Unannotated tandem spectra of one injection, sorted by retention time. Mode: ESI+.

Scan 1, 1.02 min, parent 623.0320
{"m_z": [125.992, 247.931, 269.940, 274.929, 287.948, 289.943, 290.927, 292.925, 309.953, 331.954, 333.947, 351.960, 352.947, 353.956, 373.961, 393.970, 395.970, 413.976, 415.973, 455.987, 457.983, 475.993, 477.989, 478.989, 540.005, 541.009, 558.015, 623.031],
 "ab": [4, 5, 4, 4, 5, 5, 4, 4, 3, 10, 4, 9, 3, 5, 4, 23, 5, 15, 16, 19, 5, 23, 38, 5, 100, 10, 27, 91]}

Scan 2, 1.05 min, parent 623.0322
{"m_z": [204.974, 269.936, 287.949, 289.943, 290.927, 291.938, 329.961, 331.955, 333.950, 349.963, 351.960, 353.956, 354.941, 373.964, 393.971, 395.966, 413.977, 415.972, 455.987, 457.982, 475.994, 477.990, 478.981, 540.007, 541.006, 558.018, 559.023, 623.033],
 "ab": [4, 5, 6, 8, 5, 6, 4, 13, 4, 4, 9, 5, 4, 4, 26, 5, 16, 14, 25, 8, 23, 41, 4, 100, 12, 38, 5, 94]}

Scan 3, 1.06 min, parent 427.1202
{"m_z": [137.067, 153.020, 165.061, 166.070, 175.075, 181.969, 185.079, 194.058, 201.042, 203.050, 208.081, 209.118, 221.051, 223.024, 226.020, 226.983, 256.046, 265.037, 265.077, 302.994, 307.028, 323.100, 326.993, 331.223, 367.128, 384.965, 405.994, 427.119],
 "ab": [4, 8, 5, 5, 5, 5, 4, 6, 5, 4, 5, 5, 4, 4, 6, 4, 5, 5, 6, 5, 5, 5, 4, 4, 6, 5, 4, 100]}

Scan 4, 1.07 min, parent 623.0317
{"m_z": [269.936, 287.946, 289.943, 290.927, 291.940, 309.954, 311.945, 329.958, 331.954, 333.948, 351.959, 353.955, 373.965, 393.971, 395.968, 411.980, 413.977, 415.973, 455.986, 457.984, 475.992, 477.989, 478.986, 540.006, 541.008, 558.016, 559.023, 623.031],
 "ab": [6, 4, 7, 4, 5, 3, 4, 4, 12, 4, 11, 5, 5, 23, 4, 4, 15, 14, 21, 6, 24, 40, 6, 100, 11, 35, 4, 89]}

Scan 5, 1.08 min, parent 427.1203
{"m_z": [138.134, 139.038, 149.042, 153.019, 167.035, 167.070, 169.020, 169.062, 172.087, 177.100, 185.036, 199.055, 200.065, 203.051, 207.000, 227.129, 247.126, 255.056, 259.040, 265.075, 319.051, 327.087, 371.026, 425.183, 427.122],
 "ab": [5, 5, 5, 14, 9, 3, 4, 4, 3, 3, 3, 4, 4, 6, 3, 5, 4, 5, 4, 4, 4, 3, 4, 4, 100]}

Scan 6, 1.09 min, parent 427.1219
{"m_z": [133.095, 141.071, 144.031, 153.020, 153.061, 171.065, 175.108, 189.100, 191.181, 201.049, 203.027, 204.050, 216.086, 216.973, 218.067, 231.079, 233.226, 245.003, 265.068, 285.005, 285.264, 303.986, 321.141, 341.062, 358.213, 425.180, 425.233, 427.120],
 "ab": [3, 3, 3, 12, 3, 3, 3, 3, 4, 3, 3, 3, 3, 4, 3, 3, 3, 4, 6, 3, 3, 3, 3, 3, 4, 8, 4, 100]}

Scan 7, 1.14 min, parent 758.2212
{"m_z": [149.046, 167.055, 221.084, 225.043, 226.045, 239.095, 240.102, 281.049, 299.062, 300.062, 301.057, 341.017, 342.021, 342.999, 344.980, 355.069, 359.029, 360.031, 361.027, 371.169, 373.081, 415.039, 416.034, 429.089, 430.089, 431.082, 503.107, 644.013],
 "ab": [7, 51, 11, 12, 7, 55, 9, 12, 100, 28, 11, 9, 8, 7, 6, 27, 60, 23, 10, 6, 7, 28, 11, 21, 7, 7, 8, 14]}

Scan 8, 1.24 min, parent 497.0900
{"m_z": [137.057, 149.019, 153.018, 154.024, 166.047, 185.123, 200.068, 219.030, 220.030, 235.027, 236.026, 239.039, 242.995, 248.028, 251.026, 253.034, 260.119, 271.107, 275.017, 281.058, 283.121, 301.117, 307.146, 316.147, 319.007, 330.116, 337.016, 373.135],
 "ab": [5, 4, 100, 8, 4, 4, 4, 5, 6, 17, 4, 4, 4, 4, 5, 10, 5, 5, 5, 4, 4, 12, 5, 7, 9, 4, 6, 4]}

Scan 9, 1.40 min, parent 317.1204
{"m_z": [102.093, 105.073, 107.016, 133.029, 133.110, 140.109, 143.033, 145.027, 153.020, 154.018, 158.081, 159.066, 179.067, 185.044, 189.011, 191.030, 201.046, 212.922, 216.125, 223.955, 247.018, 256.255, 259.068, 260.079, 273.977, 281.021, 285.032],
 "ab": [6, 5, 6, 4, 5, 5, 9, 5, 100, 15, 7, 16, 5, 6, 4, 4, 5, 5, 28, 5, 7, 5, 5, 6, 6, 5, 4]}

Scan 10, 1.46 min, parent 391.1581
{"m_z": [135.042, 153.017, 155.074, 163.036, 164.041, 164.977, 173.056, 177.054, 191.072, 194.041, 203.136, 205.085, 206.039, 214.042, 234.989, 237.029, 239.094, 242.973, 243.086, 245.004, 264.131, 271.063, 275.006, 283.020, 354.063, 369.020, 389.179, 391.160],
 "ab": [7, 14, 7, 9, 5, 5, 6, 6, 6, 6, 6, 9, 6, 7, 8, 11, 10, 7, 10, 5, 6, 8, 6, 8, 6, 6, 41, 100]}

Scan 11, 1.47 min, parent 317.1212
{"m_z": [107.013, 107.052, 127.042, 139.083, 143.032, 149.054, 152.088, 153.020, 154.024, 156.101, 161.018, 170.098, 181.082, 183.046, 190.967, 201.007, 201.129, 215.065, 216.120, 228.065, 228.999, 230.104, 244.998, 249.041, 261.131, 262.035, 280.232, 315.170],
 "ab": [4, 4, 7, 3, 8, 4, 5, 100, 13, 6, 4, 4, 8, 3, 5, 5, 5, 4, 9, 3, 4, 5, 4, 5, 6, 4, 4, 4]}

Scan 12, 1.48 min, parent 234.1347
{"m_z": [97.066, 98.974, 107.052, 109.031, 117.067, 118.063, 119.031, 119.087, 135.048, 136.061, 137.050, 137.067, 147.071, 153.017, 167.994, 172.066, 174.075, 187.030, 188.150, 189.008, 190.108, 191.094, 197.133, 218.975, 229.032, 234.133],
 "ab": [14, 6, 8, 7, 6, 6, 7, 7, 7, 100, 8, 15, 5, 9, 7, 6, 6, 7, 15, 6, 23, 6, 5, 6, 6, 22]}

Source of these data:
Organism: Acer (maple)
MS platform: maXis
Sample: method: C18 reversed phase LC, maXis Q-TOF, ESI positive; material: maple leaves; extract: dichloromethane-methanol (2:1)
Study: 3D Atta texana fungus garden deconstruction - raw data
